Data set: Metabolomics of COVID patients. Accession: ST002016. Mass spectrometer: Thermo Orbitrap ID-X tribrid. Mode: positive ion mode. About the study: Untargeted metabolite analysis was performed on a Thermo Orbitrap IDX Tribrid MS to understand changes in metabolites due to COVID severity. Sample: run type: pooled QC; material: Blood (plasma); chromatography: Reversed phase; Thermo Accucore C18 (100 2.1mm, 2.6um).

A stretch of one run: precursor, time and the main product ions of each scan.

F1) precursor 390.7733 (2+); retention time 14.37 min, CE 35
Abundant | 149.023, 321.228, 478.329
Less abundant | 86.097, 167.034, 175.027, 189.043, 250.939, 300.961, 313.205, 321.965, 322.230, 323.962, 328.972, 331.216, 335.243, 337.205, 337.978, 339.237, 359.100, 419.256, 479.333

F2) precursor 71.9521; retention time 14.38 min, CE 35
Abundant | 56.965
Less abundant | 55.054, 57.057

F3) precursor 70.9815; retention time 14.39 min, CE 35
Abundant | 56.965
Less abundant | 70.980
Low abundance | 68.675

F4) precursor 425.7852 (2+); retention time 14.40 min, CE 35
Abundant | 345.209, 506.360
Less abundant | 346.213, 507.364
Low abundance | 125.000, 163.015, 180.957, 184.073, 198.967, 214.917, 232.928, 262.252, 319.193, 341.236, 343.194, 344.197, 363.219, 416.304, 416.808, 425.784, 447.286, 504.344

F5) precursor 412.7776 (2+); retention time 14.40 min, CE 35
Abundant | 337.204, 506.360
Less abundant | 163.015, 319.194, 338.208, 351.220, 507.363
Low abundance | 124.999, 181.026, 184.073, 320.197, 339.219, 341.236, 352.223, 353.234, 355.215, 447.286, 448.289, 502.329, 503.332, 504.343, 508.366

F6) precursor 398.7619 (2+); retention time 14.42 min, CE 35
Abundant | 337.205, 338.208, 478.329, 479.332
Less abundant | 86.096, 125.000, 163.015, 319.194, 320.197, 339.213, 351.220, 352.223, 480.335
Low abundance | 87.100, 184.073, 313.205, 314.208, 331.215, 353.228, 419.255, 420.259, 503.332

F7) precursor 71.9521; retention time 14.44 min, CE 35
Abundant | 56.965
Less abundant | 55.054, 56.050, 57.057, 57.798, 58.389

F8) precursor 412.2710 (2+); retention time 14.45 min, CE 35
Abundant | 337.204, 506.360
Less abundant | 163.015, 319.194, 345.209, 351.220, 478.328, 504.344, 505.347
Low abundance | 124.999, 184.073, 320.197, 338.208, 339.219, 341.235, 346.213, 352.224, 355.215, 363.220, 447.286, 479.332, 502.329

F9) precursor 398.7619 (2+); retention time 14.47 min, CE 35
Abundant | 337.205, 338.208, 478.329, 479.332
Less abundant | 86.096, 125.000, 163.015, 319.194, 320.198, 339.215, 351.220, 352.224, 480.335
Low abundance | 87.100, 184.073, 313.205, 331.216, 353.228, 419.255, 420.259, 502.329, 503.332

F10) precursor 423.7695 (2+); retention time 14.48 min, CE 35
Abundant | 369.209, 478.329
Less abundant | 214.917, 232.928, 341.178, 343.194, 370.213, 479.332, 504.344, 506.360
Low abundance | 125.000, 163.015, 173.532, 173.539, 184.073, 302.021, 313.204, 369.237, 419.255, 423.769, 507.366, 552.346

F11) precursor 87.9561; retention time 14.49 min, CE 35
Abundant | 55.054
Less abundant | 56.058
Low abundance | 53.039, 59.049

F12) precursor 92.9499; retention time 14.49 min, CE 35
Abundant | 61.028
Less abundant | 64.955
Low abundance | 78.970, 92.950

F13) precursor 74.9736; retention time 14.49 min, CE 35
Abundant | 56.058, 60.958
Less abundant | 50.161, 51.543, 54.916, 65.495, 66.327, 70.849

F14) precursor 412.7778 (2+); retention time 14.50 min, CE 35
Abundant | 337.205, 506.360
Less abundant | 163.015, 319.194, 338.208, 339.219, 351.220, 507.364
Low abundance | 124.999, 181.025, 184.073, 320.197, 341.236, 352.224, 353.234, 355.215, 412.776, 447.286, 478.330, 502.329, 504.344, 508.366

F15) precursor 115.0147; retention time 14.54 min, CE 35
Abundant | 55.054, 56.965, 59.049, 69.070, 70.065, 84.960, 85.076, 87.044, 97.065
Less abundant | 73.065

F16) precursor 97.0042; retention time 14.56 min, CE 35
Abundant | 69.045
Less abundant | 55.971, 92.922

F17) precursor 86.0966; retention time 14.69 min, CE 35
Abundant | 86.096
Less abundant | 56.965, 58.065, 69.034
Low abundance | 56.050

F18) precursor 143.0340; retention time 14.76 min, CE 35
Abundant | 143.034
Less abundant | 69.034
Low abundance | 55.054, 56.050, 70.065, 84.068, 92.950, 93.037, 97.008, 97.029, 98.060, 99.003, 100.039, 125.024
